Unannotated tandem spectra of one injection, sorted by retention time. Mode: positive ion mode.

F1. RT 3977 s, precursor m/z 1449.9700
below 10%: 547.678; 573.729; 603.778; 629.858; 821.713; 831.715; 850.759; 857.776; 873.818; 876.801; 903.780
10-50%: 575.730; 601.761; 847.682; 877.789
above 50% of base peak: 849.685; 875.747

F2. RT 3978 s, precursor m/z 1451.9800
below 10%: 95.085; 109.101; 121.101; 135.116; 176.992; 195.002; 275.971; 276.973; 573.483; 574.484; 577.508; 604.535; 1191.440; 1263.109; 1297.731
10-50%: 256.958; 575.500; 576.504; 601.516; 602.520; 603.525
above 50% of base peak: 274.969

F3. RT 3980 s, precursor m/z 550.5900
below 10%: 97.101; 111.117; 123.117; 265.253; 284.330
10-50%: 95.085; 109.101; 294.315; 296.331; 300.325; 532.585
above 50% of base peak: 284.294

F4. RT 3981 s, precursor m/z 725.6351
below 10%: 399.439; 473.564; 580.960; 605.789; 649.803; 665.771; 667.875; 668.816; 679.875; 689.135; 690.998
10-50%: 594.844; 627.741; 666.778; 669.771; 681.838; 682.742; 697.983; 708.863
above 50% of base peak: 608.927; 706.982; 707.964

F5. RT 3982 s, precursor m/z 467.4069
below 10%: 184.153; 251.273; 273.220; 299.251; 351.307; 355.410; 390.730; 396.685; 407.472; 411.464; 422.708; 424.704; 431.505; 432.325; 451.506
10-50%: 137.098; 155.191; 239.303; 458.946
above 50% of base peak: 183.225; 211.270; 449.523

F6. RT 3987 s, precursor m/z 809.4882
10-50%: 533.135; 536.752; 552.885; 599.853; 626.919; 664.935; 667.801; 684.951; 686.050; 697.801; 711.917; 715.584; 733.768; 747.060; 751.639; 753.028; 765.841
above 50% of base peak: 749.980; 750.844; 753.940; 791.180; 792.043

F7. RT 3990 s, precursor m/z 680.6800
below 10%: 95.085; 286.301; 292.299; 293.303; 294.314; 295.318; 310.309; 311.313; 312.326; 328.321; 329.324; 644.647; 662.760
10-50%: 266.284; 267.287; 284.294; 285.298; 313.329; 352.393; 368.388
above 50% of base peak: 661.667; 662.664

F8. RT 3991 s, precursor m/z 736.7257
below 10%: 138.998; 187.873; 210.988; 387.854; 439.373; 448.346; 463.072; 465.393; 499.523; 505.978; 533.953; 547.472; 559.938; 634.664
10-50%: 185.076; 186.078
above 50% of base peak: 184.073

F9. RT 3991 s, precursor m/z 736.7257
below 10%: 185.210; 469.656; 493.030; 520.804; 521.770; 548.816; 566.977; 624.762; 634.906; 674.068
10-50%: 184.179; 466.506; 493.657; 519.694; 547.642; 676.862; 678.942; 700.923; 718.256
above 50% of base peak: 701.864; 718.904; 719.834

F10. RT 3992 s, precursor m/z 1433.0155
10-50%: 389.087; 575.745; 786.490; 966.245; 1035.983; 1071.128; 1136.553; 1179.180; 1212.031; 1330.426; 1345.676; 1373.595; 1400.477
above 50% of base peak: 576.798; 674.125; 725.057; 857.812; 872.797; 1370.930; 1374.817; 1411.844; 1415.405

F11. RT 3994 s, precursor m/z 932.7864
below 10%: 93.933; 95.085; 97.101; 109.101; 265.126; 278.146; 339.285; 417.679; 442.958; 601.521; 617.238; 725.735; 727.982; 887.842; 914.915
above 50% of base peak: 184.073

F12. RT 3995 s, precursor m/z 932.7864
below 10%: 519.655; 601.714; 604.920; 617.704; 631.789; 641.840; 755.900; 783.990; 853.867; 899.102
10-50%: 577.793; 603.690; 615.678; 633.727; 659.812; 870.035; 880.028; 914.145; 916.003
above 50% of base peak: 882.066; 897.978; 915.077

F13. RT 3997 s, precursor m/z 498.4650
10-50%: 438.777; 440.456
above 50% of base peak: 479.778; 480.705

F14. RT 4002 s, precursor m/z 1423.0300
below 10%: 547.747; 602.911; 828.616; 829.608; 830.786; 872.737; 874.771; 1352.769
10-50%: 573.665; 574.632; 575.745; 576.751; 601.764; 821.752; 822.706; 875.897; 876.854; 1380.176
above 50% of base peak: 847.615; 848.741; 849.656; 850.711

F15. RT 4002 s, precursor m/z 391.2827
below 10%: 125.107; 191.199; 195.236; 197.246; 258.802; 277.977; 280.102; 293.341; 307.321; 331.280; 374.446
10-50%: 167.106; 261.131; 373.396
above 50% of base peak: 149.107; 279.232

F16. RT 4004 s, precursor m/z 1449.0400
10-50%: 573.751; 575.849; 576.687; 601.778; 718.821; 828.683; 845.847; 847.028; 847.842; 848.723; 850.778; 853.812; 854.723; 855.860; 871.749; 874.811; 875.784; 881.793; 899.703; 900.899
above 50% of base peak: 872.788; 873.782

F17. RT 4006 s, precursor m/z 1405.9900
10-50%: 863.661; 937.225; 1200.876
above 50% of base peak: 548.602; 652.781; 802.751; 821.927; 831.734; 844.922; 846.054; 859.680; 967.318; 1114.565; 1140.369; 1152.395; 1161.223; 1251.108; 1265.454; 1317.002; 1371.915; 1387.505; 1388.670

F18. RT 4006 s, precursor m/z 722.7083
below 10%: 184.091; 185.174; 425.405; 467.720; 481.736; 507.709; 524.867; 533.741; 622.023; 646.923; 647.817; 661.925; 664.227; 665.015; 667.097; 678.105; 679.755; 686.943; 687.906
10-50%: 704.159; 705.817
above 50% of base peak: 704.961

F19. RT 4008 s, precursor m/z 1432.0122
10-50%: 680.035; 825.597; 868.043; 905.059
above 50% of base peak: 549.810; 588.387; 592.576; 596.726; 818.928; 833.891; 847.709; 849.384; 855.718; 871.786; 877.811; 885.719; 1058.163; 1294.958; 1337.083; 1413.579; 1414.609; 1415.494

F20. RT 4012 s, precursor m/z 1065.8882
below 10%: 433.447; 456.501; 473.489; 477.493; 506.497; 526.776; 533.619; 543.671; 675.819; 702.828; 825.988; 993.208; 1017.223; 1035.188; 1048.167
10-50%: 561.703; 994.165
above 50% of base peak: 505.547; 1034.155

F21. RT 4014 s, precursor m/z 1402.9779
10-50%: 308.235; 364.078; 451.722; 532.454; 549.710; 834.521; 837.808; 843.855; 853.877; 943.778; 1091.536; 1123.386; 1297.999; 1307.698; 1328.872; 1353.653; 1372.681
above 50% of base peak: 769.768; 825.667; 1000.150; 1360.989; 1370.871

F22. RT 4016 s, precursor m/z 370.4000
below 10%: 136.124; 149.157; 176.210; 196.166; 269.036; 296.309
10-50%: 161.179; 195.101; 287.353; 295.168; 310.372; 311.191; 328.323
above 50% of base peak: 329.188; 353.362

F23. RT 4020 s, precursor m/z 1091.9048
below 10%: 433.446; 456.545; 473.479; 487.560; 533.613; 538.760; 539.881; 552.785; 553.919; 559.685; 567.921; 701.907; 728.861; 825.876; 1043.276; 1059.337; 1060.990; 1074.227
10-50%: 505.551; 587.745; 1020.136
above 50% of base peak: 1060.208

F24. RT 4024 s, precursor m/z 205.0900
10-50%: 67.995; 79.034; 105.039; 110.914; 138.957; 144.179; 146.990; 178.211; 195.140
above 50% of base peak: 121.123; 164.183

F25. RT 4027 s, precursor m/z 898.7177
below 10%: 185.146; 339.991; 504.602; 576.734; 613.720; 641.834; 642.803; 643.891; 823.109; 838.931; 840.010; 841.017; 863.178; 864.118
10-50%: 615.785; 616.800; 634.630; 713.882; 880.231; 881.096; 882.106
above 50% of base peak: 184.147

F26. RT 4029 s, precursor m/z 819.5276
below 10%: 255.292; 446.305; 479.692; 565.217; 687.916; 760.771; 763.928; 784.123
10-50%: 185.034; 462.313; 607.808; 721.971; 759.884; 761.595; 773.993; 788.086
above 50% of base peak: 184.203; 322.113; 634.890; 800.997; 802.024; 802.837

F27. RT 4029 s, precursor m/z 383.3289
below 10%: 119.100; 137.117; 157.178; 175.218; 203.198; 255.295; 281.242; 295.289; 327.292; 347.224
10-50%: 323.217
above 50% of base peak: 365.381

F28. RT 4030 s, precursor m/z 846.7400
below 10%: 186.017; 369.384; 589.777; 590.699; 594.614; 652.857; 659.893; 660.822; 662.941; 663.819; 704.062; 705.870; 784.067; 787.913; 788.944; 790.963; 828.139; 830.093
10-50%: 185.081; 829.008
above 50% of base peak: 184.116; 661.845

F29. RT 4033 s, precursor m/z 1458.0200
10-50%: 575.715; 604.960; 606.784; 607.978; 839.821; 848.983; 851.750; 857.703; 865.103; 881.901; 882.813; 1094.951; 1200.493; 1298.691; 1428.020; 1439.988; 1442.284
above 50% of base peak: 852.698; 853.887; 854.858; 879.812; 880.866

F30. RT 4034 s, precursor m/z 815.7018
below 10%: 185.013; 394.323; 629.922; 643.775; 703.836; 755.872; 757.962; 760.707; 770.176; 784.109; 785.482; 798.986; 799.951
10-50%: 364.412; 365.415; 390.467; 392.478; 393.464; 630.883; 759.789
above 50% of base peak: 184.143; 797.955

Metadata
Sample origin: Homo sapiens
Acquired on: LTQ Orbitrap Velos
Sample: material: primary human airway epithelial cells; time: 36 h; treatment: icMERS-CoV infection; method: lipidomics LC-MS/MS positive mode, HSS T3 column, LTQ Orbitrap Velos
Dataset: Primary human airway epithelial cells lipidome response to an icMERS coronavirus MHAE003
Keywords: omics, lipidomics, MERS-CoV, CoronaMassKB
